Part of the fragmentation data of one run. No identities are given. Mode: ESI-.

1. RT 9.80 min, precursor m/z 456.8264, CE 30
HIGH (> 50 %):
402.8179 420.8351 420.8563
MID (10–50 %):
78.9603 282.9471 336.9076 402.8419 420.8059
LOW (≤ 10 %):
59.0148

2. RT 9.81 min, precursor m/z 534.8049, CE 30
HIGH (> 50 %):
434.8335
MID (10–50 %):
59.0145 480.8082 516.8007
LOW (≤ 10 %):
43.0005

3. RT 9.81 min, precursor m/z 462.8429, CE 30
HIGH (> 50 %):
382.8487 426.8833 444.8477
MID (10–50 %):
344.9255 362.8434 362.8621 362.8835 380.8616 384.8925 400.8321 426.8127 444.8664 444.8886
LOW (≤ 10 %):
43.0030

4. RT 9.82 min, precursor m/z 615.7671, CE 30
HIGH (> 50 %):
579.7875
MID (10–50 %):
517.8063 552.8279 561.8024 579.7214 579.7601 597.9866
LOW (≤ 10 %):
561.8163 579.8226

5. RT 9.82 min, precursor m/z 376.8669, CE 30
HIGH (> 50 %):
340.8684
MID (10–50 %):
274.8828 358.8665
LOW (≤ 10 %):
59.0136 116.9289 258.9136 296.8847 314.8849 332.8490 358.8959

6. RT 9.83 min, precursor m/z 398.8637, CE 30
HIGH (> 50 %):
362.8506
MID (10–50 %):
296.8626 298.9019 314.8750 380.8479
LOW (≤ 10 %):
43.0012 59.0144 61.9890 234.9153 276.8677 280.8949 318.8601 318.8729 318.8843 336.8632 380.8917 398.8599

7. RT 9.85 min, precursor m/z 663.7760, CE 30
HIGH (> 50 %):
609.7629 609.8307 619.2913 627.7518
MID (10–50 %):
61.9890 96.9685 609.7926

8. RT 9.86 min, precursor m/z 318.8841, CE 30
HIGH (> 50 %):
282.9574
MID (10–50 %):
43.0004 116.9285 145.0612 145.0989 154.9469 172.9594 214.8855 238.8963 282.9116
LOW (≤ 10 %):
96.9587 162.8928 222.9945 238.8763 257.9446 258.9198 282.8927 300.8519

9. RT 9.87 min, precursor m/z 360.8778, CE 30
HIGH (> 50 %):
265.1497 342.8668
MID (10–50 %):
42.9995 59.0168 61.9912 257.9288 276.8862
LOW (≤ 10 %):
94.9798 125.0346 137.9383

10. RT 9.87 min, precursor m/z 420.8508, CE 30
HIGH (> 50 %):
358.8393 358.8526 384.8369 384.9018 402.8310
MID (10–50 %):
59.0118 116.9285 265.1458 336.8572 384.8250
LOW (≤ 10 %):
43.0028 320.8781

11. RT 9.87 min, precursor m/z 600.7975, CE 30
HIGH (> 50 %):
522.8246 538.7684 546.7700 564.7911 564.8229 564.8565
MID (10–50 %):
265.1351 504.8279 543.7946 546.8657 582.7843

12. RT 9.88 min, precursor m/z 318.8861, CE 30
HIGH (> 50 %):
258.9260
MID (10–50 %):
42.9996

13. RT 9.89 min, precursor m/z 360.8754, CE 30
HIGH (> 50 %):
59.0133 265.1430 276.8851 342.8514
MID (10–50 %):
96.9587 137.9384 257.9334

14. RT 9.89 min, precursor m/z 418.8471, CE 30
HIGH (> 50 %):
340.8744
MID (10–50 %):
59.0151 318.8813 318.9043 319.8861 336.8754 340.8607 352.8596 382.8559 400.8095 400.8221 400.8539
LOW (≤ 10 %):
336.8973 338.8603 364.8522 382.9218

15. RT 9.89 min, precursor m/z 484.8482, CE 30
HIGH (> 50 %):
466.8644
MID (10–50 %):
404.8201 447.4243 448.8680 466.8232 466.8550

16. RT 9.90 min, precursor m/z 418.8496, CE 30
HIGH (> 50 %):
318.8866 340.8688 382.9006 400.8444
MID (10–50 %):
59.0140 116.9295 258.9214 274.8798 294.9146 319.8865 336.8971 338.8523 338.8872 342.8685 358.8796 382.8482 382.8671 400.8679

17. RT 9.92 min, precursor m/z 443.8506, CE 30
HIGH (> 50 %):
340.8634
MID (10–50 %):
61.9906 328.7826 340.8858 340.8961 358.8815 363.8427 381.8598 381.8703 407.8548 407.8913 407.9212 407.9611 425.8118 425.8443 425.8740
LOW (≤ 10 %):
146.9681 266.1595

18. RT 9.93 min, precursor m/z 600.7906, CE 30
HIGH (> 50 %):
522.8171 564.7529 564.7907 564.8248 582.7963
MID (10–50 %):
478.8149 482.8288 500.8348 520.7714 522.8430 538.7467 546.7515 546.8011 546.8345 546.8616 582.7347 582.7621 582.8516

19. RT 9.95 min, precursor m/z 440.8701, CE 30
HIGH (> 50 %):
265.1465 422.8615
MID (10–50 %):
267.1438
LOW (≤ 10 %):
43.0000 266.1484 338.8502 340.8699 358.8961 360.9430 362.8911 378.8530 386.9216 404.8307 404.8547 404.9024 422.9018

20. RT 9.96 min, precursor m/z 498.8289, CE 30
HIGH (> 50 %):
248.9803 462.8098 462.8352
MID (10–50 %):
325.1751 325.1880 418.8192 418.8373 420.8443 422.8655 440.8686 444.7923 444.8234 444.8477 480.8907
LOW (≤ 10 %):
116.9299 265.1394

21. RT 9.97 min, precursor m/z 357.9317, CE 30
HIGH (> 50 %):
61.9889
MID (10–50 %):
258.9204
LOW (≤ 10 %):
339.8710

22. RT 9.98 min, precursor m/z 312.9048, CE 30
HIGH (> 50 %):
258.9179 276.8806
MID (10–50 %):
240.9085 258.9309
LOW (≤ 10 %):
276.9046 294.8947

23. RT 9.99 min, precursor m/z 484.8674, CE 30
HIGH (> 50 %):
466.8628
MID (10–50 %):
448.8650 448.9021 466.8236
LOW (≤ 10 %):
265.1443 311.1675 352.8586 381.9138 384.8745 404.8342 404.8850 448.8263 448.8397

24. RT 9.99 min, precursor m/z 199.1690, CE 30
HIGH (> 50 %):
116.9276 136.8649 180.9824
MID (10–50 %):
43.0007 59.0140 61.9889 76.9691 78.9690 99.9242 138.9380 155.9940 180.9505

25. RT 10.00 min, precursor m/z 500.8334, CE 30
HIGH (> 50 %):
464.8687
MID (10–50 %):
446.8379 464.8235 464.9012 482.8319
LOW (≤ 10 %):
43.0018 318.8915 363.8729 376.8910 446.8824 446.9106 464.7921

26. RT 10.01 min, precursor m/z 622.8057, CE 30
HIGH (> 50 %):
586.8032
MID (10–50 %):
248.9804 522.8225 560.8250 568.7975 568.8312 604.7678 604.7939 604.8439 604.9534
LOW (≤ 10 %):
61.9888 145.0613 265.1423 499.7799 543.7797 544.8110 544.8325 604.7264

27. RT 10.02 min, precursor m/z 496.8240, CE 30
HIGH (> 50 %):
416.8081 460.8265 478.8123
MID (10–50 %):
360.9484 396.8587 418.8526 434.8083 434.8178 460.7926 478.7917
LOW (≤ 10 %):
43.0013 59.0168 100.9577

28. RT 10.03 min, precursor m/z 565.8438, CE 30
HIGH (> 50 %):
529.8360 547.8434
MID (10–50 %):
61.9909 248.9800 415.8296 418.8526 444.8328 444.8537 444.8815 462.8707 485.8088 485.8380 487.8685 503.8178 529.8092 547.8120 547.8627 548.0707

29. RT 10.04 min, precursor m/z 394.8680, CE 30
HIGH (> 50 %):
116.9288
MID (10–50 %):
59.0144 194.9062 274.8757 298.8685 318.8922 340.8790 358.8436 358.8726
LOW (≤ 10 %):
99.9283 176.9007 194.8996 197.0903 258.9143 276.8641 318.8754 358.8223 376.8452

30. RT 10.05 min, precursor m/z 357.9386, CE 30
HIGH (> 50 %):
61.9890
MID (10–50 %):
258.9223

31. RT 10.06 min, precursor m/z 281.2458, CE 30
HIGH (> 50 %):
281.2451
MID (10–50 %):
43.0000 59.0137 61.9890 262.8812
LOW (≤ 10 %):
196.8974 214.9111

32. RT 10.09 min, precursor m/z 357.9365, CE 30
HIGH (> 50 %):
61.9887 258.9206

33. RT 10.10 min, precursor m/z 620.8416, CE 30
HIGH (> 50 %):
584.7912
MID (10–50 %):
265.1475 526.8563 548.8143 558.7890 566.7817 584.7456 584.9899 602.7850
LOW (≤ 10 %):
61.9889 466.8576 526.8344 544.8322 575.7809 584.8372 602.7496 602.8463 602.9187

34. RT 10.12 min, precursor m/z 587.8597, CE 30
HIGH (> 50 %):
466.8668 551.8363 551.8614 569.8418
MID (10–50 %):
422.8557 456.8209 466.8279 484.8155 484.8488 507.8540 525.8270 568.0533 569.8812
LOW (≤ 10 %):
265.1516 361.9036 507.8229 508.8267 551.7941

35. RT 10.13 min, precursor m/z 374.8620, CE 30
HIGH (> 50 %):
59.0146
MID (10–50 %):
274.8873 356.8423 356.8672
LOW (≤ 10 %):
60.9941 61.9912 78.9189 258.9204 338.8500

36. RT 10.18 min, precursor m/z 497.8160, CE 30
HIGH (> 50 %):
421.8621 479.8138
MID (10–50 %):
61.9887 116.9314 194.9073 265.1465 336.8997 376.8374 377.8597 387.9225 396.8738 401.8678 412.8084 417.8174 443.8282 443.8485 461.7824 461.8065

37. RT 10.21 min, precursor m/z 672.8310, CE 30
HIGH (> 50 %):
466.8670 569.8389 569.8695 618.8568 654.7816
MID (10–50 %):
146.9664 265.1417 456.8173 484.8940 569.7899 592.9253 636.7119 636.8120 636.9244 645.7769 654.8093 654.8458 655.0263

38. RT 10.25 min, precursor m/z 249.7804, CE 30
HIGH (> 50 %):
249.9787
LOW (≤ 10 %):
250.1521

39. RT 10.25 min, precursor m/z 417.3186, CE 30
HIGH (> 50 %):
59.0135 318.8765
MID (10–50 %):
61.9891 317.8863 340.8876
LOW (≤ 10 %):
121.9532 274.8734

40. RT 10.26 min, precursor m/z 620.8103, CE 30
HIGH (> 50 %):
467.8285 499.8254 584.7847 584.8169
MID (10–50 %):
470.7956 544.8405

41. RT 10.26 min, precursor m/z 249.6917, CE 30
HIGH (> 50 %):
249.9684 249.9833 249.9910

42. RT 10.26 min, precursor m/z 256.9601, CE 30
HIGH (> 50 %):
238.9465

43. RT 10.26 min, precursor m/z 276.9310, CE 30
HIGH (> 50 %):
258.9223
MID (10–50 %):
240.9121
LOW (≤ 10 %):
214.9083 214.9398

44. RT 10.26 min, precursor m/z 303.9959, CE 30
HIGH (> 50 %):
61.9888

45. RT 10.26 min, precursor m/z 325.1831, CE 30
HIGH (> 50 %):
59.0142

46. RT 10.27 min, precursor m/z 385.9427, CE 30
HIGH (> 50 %):
61.9894 282.9573
MID (10–50 %):
43.0009

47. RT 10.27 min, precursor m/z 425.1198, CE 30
HIGH (> 50 %):
274.8694 388.8757
MID (10–50 %):
59.0131 274.8918
LOW (≤ 10 %):
61.9887

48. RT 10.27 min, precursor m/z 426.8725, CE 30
HIGH (> 50 %):
59.0158 390.8961

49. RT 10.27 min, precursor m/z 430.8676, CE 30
HIGH (> 50 %):
59.0156
MID (10–50 %):
43.0013

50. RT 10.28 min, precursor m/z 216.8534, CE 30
HIGH (> 50 %):
61.9890 137.0257 199.8507
MID (10–50 %):
116.9270

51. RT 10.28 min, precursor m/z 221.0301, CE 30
HIGH (> 50 %):
59.0165
MID (10–50 %):
43.0014

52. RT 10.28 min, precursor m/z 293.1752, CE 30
HIGH (> 50 %):
236.1082 293.1725
MID (10–50 %):
220.1381

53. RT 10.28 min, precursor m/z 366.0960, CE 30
HIGH (> 50 %):
61.9888

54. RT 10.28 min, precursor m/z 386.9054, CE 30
HIGH (> 50 %):
59.0143 61.9887

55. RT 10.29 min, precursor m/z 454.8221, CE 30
HIGH (> 50 %):
59.0145 265.1489 318.8929
MID (10–50 %):
146.9716 396.8510

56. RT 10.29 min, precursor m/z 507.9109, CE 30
HIGH (> 50 %):
422.8522
MID (10–50 %):
61.9901 360.9345 386.9213 404.9358

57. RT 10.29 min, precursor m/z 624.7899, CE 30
HIGH (> 50 %):
521.8198
MID (10–50 %):
588.7672 606.7862

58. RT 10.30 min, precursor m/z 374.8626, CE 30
HIGH (> 50 %):
59.0140
MID (10–50 %):
60.9936 258.9178 274.8828
LOW (≤ 10 %):
61.9886 78.9197 114.9340 146.9696 282.9019 298.9016

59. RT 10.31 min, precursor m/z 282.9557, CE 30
HIGH (> 50 %):
248.9767
MID (10–50 %):
197.9542
LOW (≤ 10 %):
43.0005 59.0156 61.9908 216.9153 239.9846

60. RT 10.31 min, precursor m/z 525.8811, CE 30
HIGH (> 50 %):
422.8644
MID (10–50 %):
386.9375 440.8793 489.9079 507.8318
LOW (≤ 10 %):
61.9900 318.8905 376.9059 403.8758 404.8691 404.9439 406.8792 445.8120 465.8787 489.8183 507.8716

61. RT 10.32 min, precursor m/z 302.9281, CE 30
HIGH (> 50 %):
61.9885

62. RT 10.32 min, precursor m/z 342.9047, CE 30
HIGH (> 50 %):
257.9271
MID (10–50 %):
61.9866

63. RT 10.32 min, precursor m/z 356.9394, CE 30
HIGH (> 50 %):
61.9887
MID (10–50 %):
257.9280
LOW (≤ 10 %):
59.0137 280.8965

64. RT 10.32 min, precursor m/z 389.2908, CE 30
HIGH (> 50 %):
59.0139 258.9231
MID (10–50 %):
92.9298

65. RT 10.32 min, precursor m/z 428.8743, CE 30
HIGH (> 50 %):
59.0118

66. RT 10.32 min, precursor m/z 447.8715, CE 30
HIGH (> 50 %):
61.9910

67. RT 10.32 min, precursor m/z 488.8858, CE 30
HIGH (> 50 %):
59.0143 59.0211 318.8909

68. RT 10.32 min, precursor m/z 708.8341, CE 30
HIGH (> 50 %):
605.7793

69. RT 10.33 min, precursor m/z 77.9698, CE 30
HIGH (> 50 %):
60.9702 77.9716

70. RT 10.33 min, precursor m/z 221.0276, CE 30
HIGH (> 50 %):
61.9882 135.9723 149.0578 178.9821
MID (10–50 %):
42.9985 59.0095 59.0177

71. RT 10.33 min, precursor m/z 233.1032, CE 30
HIGH (> 50 %):
196.9013 214.9135
MID (10–50 %):
61.9899 136.9382 154.9470
LOW (≤ 10 %):
59.0125 83.0497

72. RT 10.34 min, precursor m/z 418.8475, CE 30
HIGH (> 50 %):
59.0138 340.8683 400.8158
MID (10–50 %):
42.9999 318.8772 382.9296
LOW (≤ 10 %):
61.9903 121.9437

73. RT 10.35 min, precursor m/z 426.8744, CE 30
HIGH (> 50 %):
59.0132 146.9707 364.8639
MID (10–50 %):
61.9906 265.1388 364.8438 408.9326

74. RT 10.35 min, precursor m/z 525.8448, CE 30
HIGH (> 50 %):
422.8559
MID (10–50 %):
406.8764 445.9083 489.9113 507.8828
LOW (≤ 10 %):
121.9470 440.8747 489.8410

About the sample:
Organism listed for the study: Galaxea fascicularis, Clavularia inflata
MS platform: ABI Sciex 6600 TripleTOF
This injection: time: 72 h; treatment: heat stress (33 °C); material: whole coral holobiont; method: HILIC, negative mode; chromatography: HILIC; ACQUITY UPLC BEH Amide (100 x 2.1mm,1.7um)
Data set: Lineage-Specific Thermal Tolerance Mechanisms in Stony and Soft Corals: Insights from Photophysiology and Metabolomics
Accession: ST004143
